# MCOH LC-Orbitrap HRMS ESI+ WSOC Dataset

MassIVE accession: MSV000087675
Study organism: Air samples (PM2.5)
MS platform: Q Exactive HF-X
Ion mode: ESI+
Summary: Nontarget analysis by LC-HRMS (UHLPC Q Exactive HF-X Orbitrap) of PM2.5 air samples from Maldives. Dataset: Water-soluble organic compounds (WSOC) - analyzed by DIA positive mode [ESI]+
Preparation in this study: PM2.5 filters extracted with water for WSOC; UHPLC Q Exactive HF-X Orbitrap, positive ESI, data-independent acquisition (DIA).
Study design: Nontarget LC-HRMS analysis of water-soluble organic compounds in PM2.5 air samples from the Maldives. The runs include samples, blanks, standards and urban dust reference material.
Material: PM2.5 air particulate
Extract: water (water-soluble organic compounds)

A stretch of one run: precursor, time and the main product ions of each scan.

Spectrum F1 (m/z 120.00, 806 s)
|| mz || Abund ||
|| 53.0389 || 31 ||
|| 55.0545 || 63 ||
|| 58.0654 || 72 ||
|| 59.0732 || 59 ||
|| 60.0446 || 61 ||
|| 65.0387 || 57 ||
|| 67.0543 || 100 ||
|| 79.0590 || 61 ||
|| 81.0772 || 43 ||
|| 91.0593 || 87 ||
|| 95.0534 || 44 ||
|| 98.9875 || 41 ||
|| 105.0710 || 42 ||
|| 118.0862 || 48 ||

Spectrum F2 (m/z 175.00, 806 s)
|| mz || Abund ||
|| 55.0545 || 82 ||
|| 65.0387 || 54 ||
|| 79.0590 || 45 ||
|| 81.0772 || 57 ||
|| 83.0930 || 100 ||
|| 91.0593 || 82 ||
|| 93.0740 || 63 ||
|| 95.0897 || 56 ||
|| 100.1154 || 48 ||
|| 105.0710 || 59 ||
|| 107.0866 || 78 ||
|| 119.0855 || 49 ||
|| 121.1011 || 52 ||
|| 135.1167 || 69 ||

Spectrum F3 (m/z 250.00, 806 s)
|| mz || Abund ||
|| 65.0387 || 32 ||
|| 67.0543 || 38 ||
|| 69.9924 || 73 ||
|| 79.0590 || 35 ||
|| 81.0772 || 32 ||
|| 91.0593 || 65 ||
|| 95.0534 || 74 ||
|| 95.0898 || 36 ||
|| 109.1011 || 33 ||
|| 113.0345 || 99 ||
|| 121.1011 || 32 ||
|| 182.0560 || 47 ||
|| 200.0664 || 65 ||
|| 244.0926 || 100 ||

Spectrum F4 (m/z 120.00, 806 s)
|| mz || Abund ||
|| 53.0389 || 31 ||
|| 55.0545 || 54 ||
|| 58.0653 || 68 ||
|| 59.0732 || 56 ||
|| 60.0446 || 61 ||
|| 65.0387 || 60 ||
|| 67.0543 || 100 ||
|| 79.0590 || 59 ||
|| 81.0772 || 39 ||
|| 91.0593 || 80 ||
|| 95.0534 || 47 ||
|| 98.9875 || 39 ||
|| 105.0710 || 44 ||
|| 118.0862 || 43 ||

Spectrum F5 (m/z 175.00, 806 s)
|| mz || Abund ||
|| 55.0545 || 86 ||
|| 65.0387 || 63 ||
|| 79.0590 || 52 ||
|| 81.0772 || 62 ||
|| 83.0930 || 100 ||
|| 91.0593 || 100 ||
|| 93.0740 || 66 ||
|| 95.0898 || 60 ||
|| 100.1154 || 50 ||
|| 105.0710 || 65 ||
|| 107.0866 || 79 ||
|| 119.0855 || 59 ||
|| 121.1011 || 52 ||
|| 135.1167 || 72 ||

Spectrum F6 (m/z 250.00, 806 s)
|| mz || Abund ||
|| 67.0543 || 44 ||
|| 69.9924 || 72 ||
|| 79.0590 || 38 ||
|| 91.0594 || 68 ||
|| 95.0534 || 99 ||
|| 95.0898 || 36 ||
|| 109.1012 || 37 ||
|| 113.0345 || 100 ||
|| 113.0596 || 40 ||
|| 115.0542 || 37 ||
|| 121.1011 || 37 ||
|| 182.0560 || 52 ||
|| 200.0664 || 60 ||
|| 244.0926 || 95 ||

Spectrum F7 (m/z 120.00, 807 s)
|| mz || Abund ||
|| 53.0389 || 27 ||
|| 55.0545 || 49 ||
|| 58.0653 || 55 ||
|| 59.0732 || 45 ||
|| 60.0446 || 49 ||
|| 65.0387 || 57 ||
|| 67.0543 || 100 ||
|| 79.0590 || 49 ||
|| 81.0772 || 31 ||
|| 91.0593 || 76 ||
|| 95.0534 || 46 ||
|| 98.9875 || 31 ||
|| 105.0710 || 39 ||
|| 118.0862 || 38 ||

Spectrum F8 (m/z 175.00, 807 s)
|| mz || Abund ||
|| 55.0545 || 78 ||
|| 65.0387 || 54 ||
|| 79.0590 || 45 ||
|| 81.0772 || 56 ||
|| 83.0930 || 100 ||
|| 91.0593 || 86 ||
|| 93.0741 || 56 ||
|| 95.0898 || 49 ||
|| 100.1154 || 51 ||
|| 105.0710 || 60 ||
|| 107.0867 || 67 ||
|| 119.0855 || 56 ||
|| 121.1011 || 47 ||
|| 135.1167 || 48 ||

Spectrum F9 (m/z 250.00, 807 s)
|| mz || Abund ||
|| 65.0387 || 34 ||
|| 67.0543 || 42 ||
|| 69.9924 || 74 ||
|| 79.0590 || 34 ||
|| 91.0593 || 62 ||
|| 95.0534 || 100 ||
|| 95.0898 || 33 ||
|| 113.0344 || 86 ||
|| 113.0596 || 43 ||
|| 115.0541 || 32 ||
|| 121.1011 || 35 ||
|| 182.0559 || 41 ||
|| 200.0664 || 55 ||
|| 244.0925 || 85 ||

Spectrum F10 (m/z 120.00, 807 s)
|| mz || Abund ||
|| 55.0545 || 44 ||
|| 58.0653 || 54 ||
|| 59.0731 || 46 ||
|| 60.0446 || 44 ||
|| 65.0387 || 55 ||
|| 67.0543 || 100 ||
|| 79.0589 || 51 ||
|| 81.0772 || 30 ||
|| 91.0593 || 74 ||
|| 95.0534 || 43 ||
|| 98.9875 || 31 ||
|| 105.0459 || 25 ||
|| 105.0710 || 37 ||
|| 118.0862 || 34 ||

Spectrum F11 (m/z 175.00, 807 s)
|| mz || Abund ||
|| 55.0545 || 84 ||
|| 65.0387 || 54 ||
|| 79.0589 || 45 ||
|| 81.0772 || 51 ||
|| 83.0930 || 100 ||
|| 91.0593 || 85 ||
|| 93.0740 || 54 ||
|| 95.0897 || 42 ||
|| 100.1154 || 51 ||
|| 105.0710 || 63 ||
|| 107.0866 || 62 ||
|| 115.0541 || 44 ||
|| 119.0855 || 53 ||
|| 135.1167 || 40 ||

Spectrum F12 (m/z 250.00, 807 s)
|| mz || Abund ||
|| 59.0606 || 27 ||
|| 65.0387 || 31 ||
|| 67.0543 || 36 ||
|| 69.9924 || 59 ||
|| 79.0590 || 28 ||
|| 91.0593 || 56 ||
|| 95.0534 || 100 ||
|| 113.0344 || 70 ||
|| 113.0596 || 40 ||
|| 119.0855 || 26 ||
|| 121.1011 || 31 ||
|| 182.0559 || 35 ||
|| 200.0663 || 45 ||
|| 244.0926 || 63 ||
